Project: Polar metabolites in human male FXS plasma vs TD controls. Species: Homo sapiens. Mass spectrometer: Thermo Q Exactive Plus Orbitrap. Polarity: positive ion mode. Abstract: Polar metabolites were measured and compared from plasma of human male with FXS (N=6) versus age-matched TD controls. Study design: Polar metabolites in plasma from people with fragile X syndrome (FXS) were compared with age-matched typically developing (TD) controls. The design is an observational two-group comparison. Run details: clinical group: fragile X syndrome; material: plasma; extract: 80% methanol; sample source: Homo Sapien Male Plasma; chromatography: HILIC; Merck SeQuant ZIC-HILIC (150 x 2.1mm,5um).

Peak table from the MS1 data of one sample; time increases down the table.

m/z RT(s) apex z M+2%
492.309 134 1.6e5 - -
360.201 134 1.5e5 - -
566.321 134 1.4e5 - -
371.326 136 4.5e5 - -
432.279 136 1.9e5 - -
287.080 136 1.8e5 - -
274.273 136 1.8e5 - -
211.180 136 1.6e5 - -
476.307 136 1.3e5 - -
84.509 137 2.3e5 - -
190.089 137 2.2e5 - -
301.285 137 1.5e5 - -
432.310 138 3.8e5 1 -
540.365 138 3.7e5 - -
574.316 138 3.2e5 1 -
414.299 138 3.2e5 1 -
244.190 138 3.0e5 - -
450.321 138 1.8e5 - -
584.261 138 1.5e5 - -
388.253 140 2.4e5 - -
417.154 140 2.1e5 - -
165.031 140 1.7e5 - -
633.254 140 1.3e5 - -
209.128 140 8.2e4 - -
344.227 141 2.8e5 - -
245.186 141 1.6e5 - -
536.334 141 1.5e5 - -
356.279 141 1.2e5 - -
790.620 141 9.3e4 - -
213.159 141 9.0e4 - -
340.248 143 2.9e5 - -
464.191 143 2.4e5 - -
787.664 143 1.7e5 - -
330.263 143 1.6e5 - -
366.336 143 1.4e5 - -
538.350 143 1.2e5 - -
352.165 143 1.1e5 - -
534.316 143 9.8e4 - -
363.216 143 9.4e4 - -
212.019 144 4.2e5 - -
146.063 144 3.0e5 - -
300.201 144 2.6e5 - -
221.169 144 2.6e5 - -
299.138 144 2.5e5 1 -
306.263 144 2.4e5 - -
283.174 144 2.2e5 - -
328.248 144 2.1e5 - -
176.074 144 2.0e5 - -
197.128 144 1.7e5 - -
116.143 144 1.2e5 - -
166.050 144 1.1e5 - -
313.175 144 1.1e5 - -
456.331 144 1.0e5 - -
510.318 144 1.0e5 - -
593.332 144 9.7e4 - -
390.336 144 8.6e4 - -
81.070 144 6.9e4 - -
137.096 144 6.9e4 - -
161.096 144 6.5e4 - -
158.117 144 6.1e4 - -
194.081 146 3.8e5 - -
302.232 146 3.8e5 - -
378.239 146 3.1e5 - -
202.086 146 2.2e5 - -
180.102 146 1.6e5 - -
257.226 146 1.6e5 - -
601.265 146 1.3e5 - -
192.159 146 1.3e5 - -
386.289 146 1.0e5 - -
128.107 146 9.9e4 - -
301.118 146 9.3e4 - -
222.112 146 9.2e4 - -
476.191 146 9.2e4 - -
304.157 146 8.5e4 - -
163.112 146 7.8e4 - -
185.201 146 6.3e4 - -
524.248 147 3.2e5 - -
369.351 147 3.0e5 1 -
402.212 147 1.9e5 - -
231.170 147 1.8e5 - -
168.065 147 1.6e5 - -
382.271 147 1.5e5 - -
531.219 147 1.5e5 - -
331.165 147 1.3e5 - -
383.217 147 1.2e5 - -
167.118 147 9.0e4 - -
210.112 147 8.1e4 - -
140.107 147 7.3e4 - -
492.477 147 6.6e4 - -
284.196 147 5.0e4 - -
332.242 148 2.7e5 - -
308.185 148 2.6e5 - -
143.118 148 2.5e5 - -
182.129 148 1.4e5 - -
820.523 148 1.1e5 - -
628.602 148 9.6e4 - -
824.554 148 9.1e4 - -
796.524 150 1.9e5 1 -
258.110 150 9.1e4 - -
133.086 150 8.6e4 - -
178.089 151 2.2e5 - -
204.138 151 2.0e5 - -
278.247 151 1.2e5 - -
630.617 151 1.2e5 - -
114.095 151 9.8e4 - -
179.081 151 7.2e4 - -
339.311 151 7.0e4 - -
272.185 153 1.2e5 - -
96.081 153 9.3e4 - -
333.168 153 8.9e4 - -
798.537 153 8.6e4 - -
215.102 153 7.5e4 - -
227.139 153 6.8e4 - -
192.138 154 3.6e5 - -
155.118 154 1.5e5 - -
71.073 154 1.0e5 - -
227.175 154 8.8e4 - -
140.070 154 8.3e4 - -
198.123 154 7.4e4 - -
602.586 154 5.9e4 - -
212.118 156 3.0e5 - -
118.065 156 1.7e5 - -
191.997 156 1.4e5 - -
118.091 156 9.2e4 - -
177.095 156 6.0e4 - -
179.092 156 5.7e4 - -
168.102 156 5.2e4 - -
98.060 157 1.2e5 - -
190.053 157 1.0e5 - -
193.995 157 9.5e4 - -
137.046 157 8.3e4 - -
181.026 157 8.1e4 - -
546.523 157 6.5e4 - -
316.190 157 6.5e4 - -
172.097 158 1.3e5 - -
149.128 158 8.4e4 - -
548.539 158 8.2e4 - -
150.112 158 5.8e4 - -
353.207 158 5.2e4 - -
87.092 160 3.1e5 - -
169.097 160 2.9e5 - -
156.102 160 6.8e4 - -
214.099 160 6.6e4 - -
822.538 160 6.2e4 - -
139.123 160 5.3e4 - -
246.206 160 4.4e4 - -
119.085 161 9.5e4 - -
725.556 161 9.4e4 - -
138.091 163 2.4e5 - -
154.086 163 9.2e4 - -
123.079 163 7.4e4 - -
193.154 163 6.5e4 - -
370.354 163 4.5e4 - -
150.077 164 2.3e5 - -
161.096 164 9.7e4 - -
134.060 164 9.4e4 - -
118.082 164 8.8e4 - -
122.077 164 8.3e4 - -
106.065 164 7.4e4 - -
342.336 166 2.5e5 1 -
100.072 166 1.7e5 - -
207.017 166 9.7e4 - -
106.053 166 7.3e4 - -
140.034 166 6.2e4 - -
182.084 167 7.3e4 - -
757.620 167 4.5e4 - -
154.072 167 4.3e4 - -
263.081 168 1.1e5 - -
284.331 168 8.0e4 - -
168.123 168 7.1e4 - -
306.081 168 6.9e4 - -
133.086 168 5.9e4 - -
161.071 168 5.3e4 - -
631.621 168 4.9e4 - -
119.084 170 9.2e4 - -
101.073 170 8.7e4 - -
275.038 170 6.4e4 - -
200.058 170 6.1e4 - -
150.112 170 5.7e4 - -
122.096 170 4.7e4 - -
178.114 171 1.6e5 - -
89.060 171 1.2e5 - -
206.139 171 1.0e5 - -
199.096 171 8.0e4 - -
226.107 171 7.5e4 - -
175.086 171 6.9e4 - -
119.118 171 6.3e4 - -
238.118 171 5.8e4 - -
184.144 171 4.0e4 - -
179.119 173 8.7e4 - -
118.091 173 8.1e4 - -
122.085 173 6.6e4 - -
208.022 173 6.2e4 - -
178.086 173 5.8e4 - -
260.185 174 2.9e5 - -
183.113 174 2.4e5 - -
171.138 174 6.2e4 - -
174.055 174 4.8e4 - -
207.087 174 4.8e4 - -
171.185 176 1.5e5 - -
140.070 176 8.5e4 - -
123.081 176 5.9e4 - -
152.057 176 5.0e4 - -
182.081 176 4.8e4 - -
164.118 176 4.6e4 - -
353.145 176 4.3e4 - -
124.076 177 1.4e5 - -
247.107 177 7.2e4 - -
111.044 177 6.1e4 - -
725.556 177 5.6e4 - -
200.092 177 4.7e4 - -
75.056 177 4.6e4 - -
257.959 177 4.5e4 - -
212.105 177 3.9e4 - -
105.074 179 1.2e5 - -
165.066 179 6.4e4 - -
245.149 179 5.9e4 - -
209.128 179 5.2e4 - -
119.060 179 5.0e4 - -
241.203 179 5.0e4 - -
261.087 179 4.8e4 - -
87.044 179 4.3e4 - -
105.034 180 1.3e5 - -
182.048 180 9.1e4 - -
168.076 180 7.3e4 - -
261.189 180 5.9e4 - -
804.549 180 5.4e4 - -
168.102 180 4.6e4 - -
130.050 181 2.2e5 - -
169.072 181 1.3e5 - -
112.039 181 5.8e4 - -
206.154 181 5.3e4 - -
248.091 181 5.2e4 - -
100.087 181 4.9e4 - -
287.100 183 2.4e5 - -
152.070 183 1.9e5 - -
180.065 183 1.8e5 - -
179.119 183 1.1e5 - -
181.060 184 5.6e4 - -
190.050 186 1.7e5 - -
546.487 186 1.2e5 - -
104.111 186 1.0e5 - -
118.091 186 8.8e4 - -
122.086 186 7.9e4 - -
130.097 186 6.4e4 - -
208.154 186 6.2e4 - -
104.037 186 4.5e4 - -
150.077 187 2.0e5 - -
122.096 187 6.2e4 - -
208.133 187 5.5e4 - -
136.067 187 4.8e4 - -
147.076 187 4.5e4 - -
136.076 189 7.7e4 - -
193.154 189 5.9e4 - -
353.145 189 4.6e4 - -
124.052 190 7.3e4 - -
206.102 190 6.6e4 - -
132.081 190 4.6e4 - -
604.601 190 4.6e4 - -
127.058 190 4.2e4 - -
179.092 190 4.2e4 - -
136.039 191 3.6e5 - -
150.128 191 1.9e5 - -
236.035 191 1.0e5 - -
235.119 191 9.3e4 - -
249.144 191 9.2e4 - -
179.081 191 8.2e4 - -
140.069 191 7.3e4 - -
174.112 191 7.1e4 - -
228.134 191 7.0e4 - -
82.066 191 6.6e4 - -
198.112 191 6.6e4 - -
186.112 191 4.9e4 - -
435.165 191 4.6e4 - -
105.037 193 6.2e4 - -
122.060 193 5.4e4 - -
228.123 193 5.0e4 - -
207.124 193 4.6e4 - -
789.615 193 4.4e4 - -
150.058 194 4.5e5 - -
250.093 194 4.1e5 - -
304.211 194 2.3e5 - -
368.424 194 1.3e5 - -
115.050 194 1.1e5 - -
108.045 194 1.1e5 - -
87.056 194 8.5e4 - -
145.108 194 6.7e4 - -
241.203 194 6.4e4 - -
108.081 194 6.3e4 - -
207.028 194 5.7e4 - -
222.123 194 4.9e4 - -
84.056 194 4.7e4 - -
215.157 194 4.4e4 - -
171.138 194 4.3e4 - -
170.117 196 1.2e5 - -
170.060 196 9.5e4 - -
200.237 196 7.3e4 - -
200.092 196 6.0e4 - -
205.097 196 5.1e4 - -
154.053 197 1.3e5 - -
175.048 197 1.1e5 - -
172.076 197 8.5e4 - -
402.212 197 5.5e4 - -
150.058 199 3.8e5 - -
148.043 199 2.2e5 - -
173.078 199 2.1e5 - -
282.119 199 8.2e4 - -
97.040 199 7.6e4 - -
343.306 199 6.5e4 - -
261.087 199 5.4e4 - -
143.040 199 5.4e4 - -
90.038 199 4.4e4 - -
96.045 200 4.1e5 - -
178.114 200 2.8e5 - -
199.107 200 2.5e5 - -
119.049 200 2.5e5 - -
201.123 200 1.9e5 - -
204.087 200 1.0e5 - -
118.082 200 8.7e4 - -
258.170 200 8.6e4 - -
203.139 200 7.6e4 - -
174.076 200 5.9e4 - -
284.196 200 4.3e4 - -
178.129 202 3.1e5 - -
140.082 202 2.2e5 - -
178.133 202 2.0e5 - -
167.092 202 1.2e5 - -
787.666 202 6.5e4 - -
178.141 202 5.8e4 - -
168.076 202 5.2e4 - -
129.055 202 4.7e4 - -
178.046 202 4.5e4 - -
207.124 202 4.4e4 - -
257.959 202 4.0e4 - -
228.097 203 3.5e5 - -
182.092 203 9.9e4 - -
142.123 203 6.2e4 - -
234.185 203 5.9e4 - -
150.091 203 5.7e4 - -
209.128 203 4.9e4 - -
172.112 203 3.6e4 - -
277.199 204 1.9e5 - -
179.119 204 1.6e5 - -
188.092 204 1.3e5 - -
189.078 204 1.2e5 - -
160.076 204 1.0e5 - -
205.064 204 9.3e4 - -
106.053 204 7.1e4 - -
236.072 204 6.7e4 - -
142.105 204 6.6e4 - -
239.248 204 6.6e4 - -
207.088 204 6.1e4 - -
103.087 204 5.4e4 - -
184.097 204 4.9e4 - -
428.275 204 4.7e4 - -
280.154 206 1.9e5 - -
220.133 206 1.1e5 - -
122.086 206 7.6e4 - -
230.102 206 4.9e4 - -
198.079 207 2.2e5 - -
195.122 207 1.2e5 - -
550.628 207 1.0e5 - -
221.092 207 5.6e4 - -
252.048 207 5.4e4 - -
277.061 209 2.2e5 - -
178.110 209 8.6e4 - -
104.037 209 5.7e4 - -
117.066 209 5.5e4 - -
223.165 209 5.2e4 - -
208.022 209 5.2e4 - -
238.118 209 4.8e4 - -
178.199 209 4.6e4 - -
156.077 210 7.8e4 - -
75.056 210 5.4e4 - -
222.149 210 4.4e4 - -
247.173 212 1.8e5 - -
196.133 212 1.3e5 - -
161.092 212 6.8e4 - -
206.067 212 5.6e4 - -
204.138 212 5.5e4 - -
137.107 212 4.9e4 - -
184.144 212 4.4e4 - -
207.113 212 4.3e4 - -
178.115 213 2.5e5 - -
127.050 213 2.1e5 - -
122.071 213 1.5e5 - -
181.061 213 1.3e5 - -
210.196 213 1.0e5 - -
279.134 213 6.9e4 - -
206.154 213 5.3e4 - -
122.060 213 4.5e4 - -
158.117 213 4.2e4 - -
158.129 214 2.0e5 - -
222.112 214 7.6e4 - -
206.129 214 5.1e4 - -
204.123 214 4.9e4 - -
146.165 214 3.9e4 - -
119.086 216 1.1e5 - -
160.061 216 5.8e4 - -
328.295 216 4.5e4 - -
